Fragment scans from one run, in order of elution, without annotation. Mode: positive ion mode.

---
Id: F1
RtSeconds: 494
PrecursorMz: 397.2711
m_z: [141.957,190.165,194.937,201.084,231.096,245.117,266.108,287.330,299.190,300.117,301.139,329.244,329.288,341.203,367.065,371.195,387.134,395.258,397.272]
intensity: [6.53,7.37,6.70,5.03,7.37,6.70,8.71,6.20,6.03,6.37,8.04,7.04,7.70,5.86,9.88,5.86,6.03,12.40,100.00]

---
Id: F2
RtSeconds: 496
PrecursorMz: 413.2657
m_z: [122.106,123.045,164.081,185.129,199.110,201.169,205.083,205.118,206.081,206.139,221.112,241.157,245.116,246.119,246.149,253.156,273.141,282.174,285.145,285.181,286.154,286.184,293.186,315.185,345.239,346.245,355.221,356.225,367.224,368.224,393.244,394.249,395.250,396.263,411.250,413.268]
intensity: [7.59,7.31,16.15,8.85,7.03,7.03,35.40,8.57,7.45,7.03,7.45,8.01,12.36,7.87,12.50,7.31,13.21,8.57,12.65,11.38,10.39,9.97,7.87,9.13,100.00,27.10,7.87,8.43,65.33,27.54,8.29,10.11,45.78,8.43,35.67,82.42]

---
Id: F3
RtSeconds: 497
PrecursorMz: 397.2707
m_z: [103.028,113.059,131.139,140.986,146.102,150.068,157.094,173.148,189.161,191.063,192.074,197.130,202.107,203.152,209.067,247.125,258.286,281.119,283.104,321.236,329.254,335.234,351.224,357.281,366.737,370.661,371.202,375.239,376.238,387.745,390.737,394.240,395.255,397.271]
intensity: [2.45,2.15,2.33,3.29,3.05,3.47,2.39,2.75,2.63,2.45,2.45,2.57,2.57,2.33,2.39,2.45,2.57,2.10,2.69,2.10,3.17,2.15,2.21,2.21,3.17,3.11,2.63,2.33,2.45,2.99,3.77,2.03,10.71,100.00]

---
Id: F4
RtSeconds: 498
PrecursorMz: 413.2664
m_z: [121.030,145.071,166.061,177.088,187.077,195.100,205.083,206.092,213.123,234.123,245.114,245.150,253.156,285.222,286.189,287.194,293.185,303.194,305.177,315.192,316.193,323.207,325.179,325.220,327.193,328.194,345.238,355.223,366.219,367.224,368.237,393.243,395.255,396.256,411.251,413.266]
intensity: [5.46,6.18,13.78,6.27,5.46,5.46,10.38,8.42,6.45,5.55,10.65,15.22,9.22,5.91,30.18,10.47,13.61,9.76,5.37,13.16,6.89,5.37,7.25,5.73,34.55,9.04,26.32,7.88,6.35,23.45,7.16,6.71,31.59,7.16,21.13,100.00]

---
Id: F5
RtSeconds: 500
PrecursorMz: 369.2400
m_z: [113.099,118.074,121.103,130.077,131.086,133.101,135.043,137.097,143.089,145.104,155.085,159.117,160.934,169.108,174.142,199.144,201.169,203.104,209.130,211.141,213.164,215.171,227.176,229.154,249.166,258.280,280.178,288.921,313.255,326.217,327.228,328.237,353.242,359.753,367.242,369.240]
intensity: [3.99,3.43,3.90,3.71,6.40,4.92,3.90,3.52,4.36,3.34,3.34,3.80,3.25,3.43,3.62,3.34,5.10,3.52,3.62,3.25,4.17,3.25,3.71,3.52,3.80,3.80,3.90,3.80,3.90,3.34,5.47,4.27,3.90,4.82,4.36,100.00]

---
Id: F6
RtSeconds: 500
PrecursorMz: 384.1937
m_z: [95.047,119.086,131.082,135.119,154.118,157.104,164.073,167.067,170.103,179.101,187.100,190.914,191.187,199.152,215.136,218.140,219.096,221.154,231.132,255.173,259.125,272.066,273.079,282.301,283.205,290.866,299.159,314.681,319.939,326.214,354.263,382.234,384.193]
intensity: [6.28,6.60,6.92,5.80,6.28,5.96,5.80,5.96,6.12,4.19,12.08,5.80,10.95,6.92,6.92,6.12,9.34,5.96,6.12,4.99,6.12,11.27,8.53,6.60,5.96,9.82,7.41,8.22,6.12,5.96,7.41,4.83,100.00]

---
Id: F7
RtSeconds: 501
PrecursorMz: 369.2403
m_z: [53.995,107.089,111.045,128.069,142.072,147.116,149.094,153.997,155.083,184.788,186.926,195.123,198.134,199.153,203.084,204.095,209.151,211.149,219.113,221.134,223.103,229.163,238.132,242.138,248.184,249.845,260.171,265.193,299.232,307.205,327.224,346.247,351.262,367.222,367.412,369.241]
intensity: [3.85,4.11,4.29,3.31,5.10,3.40,3.85,4.65,5.46,3.76,4.11,3.40,4.65,4.03,4.03,3.76,3.76,4.03,4.21,7.87,3.40,3.94,4.11,3.85,4.29,3.85,3.49,4.03,3.67,3.58,8.86,4.21,3.49,4.03,4.21,100.00]

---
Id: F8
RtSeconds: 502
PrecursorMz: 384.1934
m_z: [106.074,109.101,183.012,192.110,209.064,219.101,220.101,228.104,232.086,237.159,247.123,252.191,256.304,259.148,262.165,272.071,272.319,288.924,301.187,303.894,314.307,323.230,334.025,343.136,368.374,369.234,373.203,381.239,381.299,382.251,382.266,384.193]
intensity: [7.97,10.27,10.90,9.01,8.18,16.56,9.64,11.74,8.39,8.18,11.32,9.64,7.34,7.34,9.01,18.03,11.32,8.59,8.59,8.81,9.64,7.34,9.44,7.34,8.18,8.18,8.59,5.66,11.74,8.81,8.59,100.00]

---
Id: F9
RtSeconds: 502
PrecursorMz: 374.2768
m_z: [46.075,105.071,109.066,119.084,133.105,135.084,137.096,139.055,141.070,143.085,151.108,159.117,161.090,167.116,169.103,171.114,172.127,175.166,177.128,185.136,189.128,190.137,199.149,206.128,221.156,225.159,236.179,275.167,309.224,316.354,327.235,329.240,355.265,356.262,367.755,372.261]
intensity: [34.23,28.25,30.98,83.11,25.00,29.35,56.49,27.16,39.67,33.14,25.00,57.06,39.67,29.35,28.25,32.59,30.43,27.71,29.35,40.74,58.69,28.80,25.53,32.59,30.43,44.00,28.80,28.80,53.26,25.53,100.00,34.23,58.13,59.76,34.23,28.80]

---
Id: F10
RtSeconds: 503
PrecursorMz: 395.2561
m_z: [123.016,145.109,162.963,169.105,176.118,179.110,183.117,203.167,213.168,234.991,235.037,240.876,271.154,286.312,287.161,287.259,288.921,291.131,292.835,293.107,293.210,311.196,315.190,330.951,345.197,345.677,351.229,352.232,353.284,355.219,359.218,390.263,392.242,393.191,393.240,395.256]
intensity: [14.21,11.93,14.77,13.07,12.21,10.80,10.80,11.36,13.07,9.94,14.49,11.36,12.50,11.08,11.93,12.78,10.23,13.07,12.78,10.51,11.65,13.35,10.51,12.21,12.50,11.93,20.74,11.08,27.56,10.80,11.08,12.78,10.23,13.92,60.21,100.00]

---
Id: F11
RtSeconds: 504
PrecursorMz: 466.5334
m_z: [119.084,177.111,180.100,185.915,214.985,222.063,226.951,227.954,242.283,251.162,253.222,263.107,286.211,303.232,311.097,329.121,346.155,351.190,352.852,353.211,371.244,383.204,389.268,391.871,397.267,404.204,405.236,406.247,408.276,424.253,451.362,464.160,466.533]
intensity: [6.44,4.98,7.17,6.88,6.15,6.88,7.17,5.71,6.44,5.86,8.78,6.73,5.56,5.56,5.42,4.83,5.56,6.44,6.29,5.86,5.12,6.59,9.95,6.88,4.24,5.27,6.59,4.54,5.27,4.68,4.98,6.29,100.00]

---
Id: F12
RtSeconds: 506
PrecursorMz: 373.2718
m_z: [97.063,105.068,111.042,123.087,129.068,131.089,133.099,139.081,143.084,155.083,159.082,161.131,163.120,168.092,171.120,183.121,189.129,195.165,211.153,214.818,215.143,227.170,227.200,229.154,232.195,271.165,291.207,296.970,309.220,314.339,325.247,327.229,355.259,371.162,371.252,373.271]
intensity: [7.28,7.79,6.37,6.62,5.98,11.04,8.83,7.53,10.52,7.14,7.66,6.23,5.98,6.23,9.22,10.52,12.60,7.53,9.09,6.62,9.09,6.23,6.88,6.23,7.28,6.62,6.23,7.01,12.08,6.75,6.37,29.61,21.42,7.14,17.53,100.00]

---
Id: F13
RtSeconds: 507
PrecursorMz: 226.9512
m_z: [109.113,113.061,115.961,125.100,135.117,137.130,145.098,147.112,152.066,153.006,165.127,170.043,177.157,180.105,183.141,183.966,184.026,185.031,188.111,198.120,203.130,206.113,209.124,210.956,211.037,211.112,215.125,217.091,225.074]
intensity: [85.01,61.67,83.35,88.33,70.02,75.00,58.35,54.98,73.34,61.67,93.31,78.32,70.02,91.65,89.99,76.66,63.33,70.02,70.02,100.00,73.34,75.00,63.33,71.68,75.00,61.67,70.02,70.02,73.34]

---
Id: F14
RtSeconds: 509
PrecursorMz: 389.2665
m_z: [147.118,159.081,161.094,175.108,203.149,207.136,209.112,220.142,222.158,257.238,261.145,262.148,262.187,263.193,279.190,281.173,285.224,289.180,291.193,299.197,301.177,303.193,304.193,305.197,315.221,320.207,331.267,343.224,344.230,344.260,345.234,371.256,372.259,373.259,387.256,389.265]
intensity: [6.49,4.15,4.01,10.71,4.37,4.74,5.98,23.11,5.91,4.52,21.86,6.05,17.79,4.23,5.47,6.92,5.18,6.99,4.45,4.30,7.29,61.82,13.92,5.69,5.47,4.30,7.73,36.08,9.26,5.25,4.37,30.62,15.38,5.47,5.91,100.00]

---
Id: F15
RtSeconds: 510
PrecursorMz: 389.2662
m_z: [119.087,121.053,135.043,149.101,171.091,202.761,207.137,219.098,220.141,221.150,233.148,241.949,249.147,259.170,261.146,262.150,262.190,265.177,278.185,289.178,291.189,301.171,302.185,303.192,304.192,317.203,327.233,331.222,343.220,344.230,348.291,371.253,372.252,387.250,387.272,389.264]
intensity: [11.26,6.76,6.23,6.36,7.02,8.08,6.76,8.08,17.88,10.99,6.36,7.15,10.86,9.01,67.14,16.30,30.59,8.21,6.88,12.32,8.08,23.18,10.06,92.19,16.03,6.76,7.81,8.08,16.42,8.21,6.76,40.14,14.04,10.73,11.52,100.00]

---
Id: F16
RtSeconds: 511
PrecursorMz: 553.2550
m_z: [155.033,158.963,195.952,226.942,250.934,287.164,288.924,309.141,370.968,413.257,419.180,420.187,431.226,433.262,475.309,476.312,520.487,527.993,551.111,551.336,553.253]
intensity: [3.22,3.45,2.69,3.45,3.22,2.69,3.15,2.99,3.07,3.22,4.07,2.99,2.69,2.99,5.14,2.46,3.30,2.76,2.46,3.68,100.00]

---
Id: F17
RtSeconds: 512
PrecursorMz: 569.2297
m_z: [158.961,167.084,203.002,204.932,226.955,288.920,362.915,381.138,475.320,513.419,529.119,569.230]
intensity: [8.78,7.95,6.29,8.28,5.63,5.96,4.80,8.11,5.13,6.62,6.46,100.00]

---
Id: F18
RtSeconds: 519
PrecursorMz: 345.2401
m_z: [117.066,131.083,139.109,141.171,144.936,155.083,173.101,183.114,185.097,197.130,198.134,203.187,208.961,215.949,223.153,233.146,247.175,283.209,283.262,297.223,299.233,302.169,305.186,310.838,343.178,343.239,343.270,345.241]
intensity: [2.93,3.23,3.52,2.93,3.52,2.71,2.57,2.64,3.08,2.64,3.67,2.93,2.64,2.64,3.67,2.57,2.86,2.86,3.01,2.93,2.57,3.45,2.57,3.23,2.86,4.48,2.86,100.00]

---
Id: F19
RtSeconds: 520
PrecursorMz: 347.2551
m_z: [105.066,121.099,133.100,137.058,143.081,144.087,145.104,147.119,148.080,158.077,185.110,191.157,197.127,203.104,203.144,203.181,245.036,247.202,249.144,267.210,278.888,280.889,281.237,286.225,299.228,301.208,303.229,307.266,330.289,344.350,344.860,344.986,345.172,345.242,345.284,347.255]
intensity: [2.59,2.35,2.53,2.47,2.72,2.35,2.35,2.78,2.47,2.53,2.96,3.15,2.29,2.29,2.53,2.84,2.47,2.59,2.53,2.90,3.09,2.22,2.47,2.78,2.90,2.22,3.21,2.22,3.09,2.22,3.64,3.09,3.09,55.52,3.40,100.00]

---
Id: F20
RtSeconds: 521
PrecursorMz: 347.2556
m_z: [109.098,118.076,121.103,166.065,171.174,174.122,191.143,195.117,217.188,235.128,247.203,255.213,257.226,261.176,266.719,277.135,306.282,344.302,345.126,345.159,345.241,347.254]
intensity: [2.26,2.26,1.98,2.65,2.26,2.43,2.48,2.54,2.31,5.03,2.09,1.69,2.20,2.60,2.15,2.48,4.24,2.77,2.31,1.52,21.96,100.00]

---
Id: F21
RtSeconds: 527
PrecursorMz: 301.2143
m_z: [133.095,179.867,191.067,196.982,243.978,249.175,253.989,257.178,281.286,301.215]
intensity: [5.90,5.60,6.96,7.11,5.60,6.35,5.75,6.51,5.60,100.00]

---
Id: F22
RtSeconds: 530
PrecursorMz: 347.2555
m_z: [131.087,137.096,141.066,145.094,195.098,204.246,220.935,235.125,238.097,241.070,248.164,261.858,293.148,299.207,299.231,300.921,309.183,313.196,345.239,347.256]
intensity: [4.82,4.41,3.59,4.72,3.59,5.03,4.00,4.21,4.92,3.80,4.61,4.31,4.41,3.90,4.00,4.82,4.21,4.10,10.97,100.00]

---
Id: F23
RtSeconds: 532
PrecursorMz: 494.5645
m_z: [133.089,158.966,174.100,177.091,177.118,178.104,189.090,193.113,220.932,226.950,247.914,270.322,288.928,313.210,331.248,342.178,352.224,362.935,369.827,379.256,380.268,381.275,411.305,414.282,425.316,449.304,450.279,479.344,480.335,491.301,492.559,494.565]
intensity: [4.51,4.32,4.03,4.03,3.84,3.84,4.79,3.74,3.45,5.47,4.22,4.41,10.06,3.64,4.60,3.64,3.55,3.45,3.74,4.51,4.03,12.18,3.93,3.07,3.36,3.45,4.03,8.92,3.36,5.47,6.71,100.00]

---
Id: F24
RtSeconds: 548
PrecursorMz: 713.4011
m_z: [226.950,240.120,320.173,321.186,333.177,376.312,391.227,415.223,416.228,431.224,431.254,434.239,443.243,451.243,474.282,491.269,497.304,509.305,515.265,537.285,543.319,555.263,555.308,567.301,569.318,607.331,608.441,635.365,636.376,637.376,651.343,653.383,654.384,669.464,679.395,713.398]
intensity: [20.91,11.18,11.60,17.60,12.21,10.97,12.63,27.54,12.01,16.77,17.81,23.19,23.80,15.53,22.16,11.60,12.01,18.02,11.60,11.39,11.39,13.87,12.84,15.11,10.97,22.99,11.39,12.84,18.23,12.01,10.56,46.58,26.29,12.21,33.33,100.00]

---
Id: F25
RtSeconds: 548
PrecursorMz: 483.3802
m_z: [90.972,116.053,140.144,238.909,239.155,242.922,267.242,333.087,373.280,411.314,419.218,439.131,439.173,440.140,441.133,442.131,479.303,480.537,481.227,481.284,481.361,481.551,481.828,483.382]
intensity: [7.81,8.00,8.95,6.85,8.95,6.67,7.24,7.05,9.52,8.57,6.67,20.00,9.52,9.33,27.25,12.00,5.71,10.67,8.38,7.05,17.71,6.67,11.24,100.00]

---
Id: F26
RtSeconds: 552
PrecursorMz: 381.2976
m_z: [104.919,108.057,109.103,158.966,172.116,175.952,226.948,239.236,243.201,249.087,295.213,302.969,305.252,306.265,323.230,351.023,360.872,365.344,371.298,379.233,381.297]
intensity: [3.26,4.32,5.84,3.41,2.80,3.34,2.65,4.17,3.64,2.80,2.80,4.24,3.18,3.18,3.03,3.87,3.87,5.54,2.65,3.18,100.00]

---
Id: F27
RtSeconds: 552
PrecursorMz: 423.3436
m_z: [107.970,161.036,217.908,220.933,234.040,244.292,288.938,313.210,327.235,421.220,423.345]
intensity: [8.06,6.29,5.48,5.97,7.26,5.81,5.97,6.61,6.13,5.16,100.00]

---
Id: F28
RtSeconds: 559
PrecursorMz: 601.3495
m_z: [240.187,276.086,277.157,327.902,333.182,337.175,375.189,376.201,391.193,394.212,402.250,421.261,431.227,441.287,442.247,443.253,444.261,445.258,454.224,459.280,461.258,462.272,463.271,483.281,495.291,503.273,504.278,523.322,524.320,541.324,542.330,543.315,544.302,544.405,562.869,601.349]
intensity: [10.06,9.65,10.88,10.06,22.58,17.25,11.71,9.86,11.29,11.91,18.27,9.65,10.06,12.12,13.15,50.93,16.22,12.73,16.83,15.20,9.86,21.56,11.09,27.10,12.73,68.16,26.68,26.68,23.00,100.00,50.54,20.74,14.99,12.73,9.65,60.16]

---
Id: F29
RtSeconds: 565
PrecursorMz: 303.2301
m_z: [180.105,193.002,260.283,300.732,301.132,301.183,301.227,301.340,303.228]
intensity: [4.96,5.97,5.21,5.34,5.34,4.19,7.24,4.45,100.00]

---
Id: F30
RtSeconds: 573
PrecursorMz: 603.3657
m_z: [277.179,305.182,328.926,347.203,348.201,376.246,415.263,416.264,421.283,433.272,434.267,445.233,449.317,464.294,475.281,476.288,477.297,493.281,497.304,498.326,514.309,516.324,517.294,525.334,526.342,527.353,543.342,544.347,545.351,556.414,557.322,558.326,559.329,601.345,601.471,603.359]
intensity: [9.05,10.07,9.90,18.95,10.41,10.41,10.07,18.43,13.13,29.86,11.77,10.24,9.39,11.77,11.60,47.27,14.50,10.58,21.67,13.82,22.35,12.96,17.75,44.36,24.40,13.99,96.44,64.50,9.22,9.05,100.00,39.94,8.87,10.24,15.87,90.09]

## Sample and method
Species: Cyanobacteria
Instrument: maXis
Preparation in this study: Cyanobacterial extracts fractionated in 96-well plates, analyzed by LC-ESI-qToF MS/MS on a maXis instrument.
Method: LC-ESI-qToF MS/MS, maXis
Project: Cyanobacteria
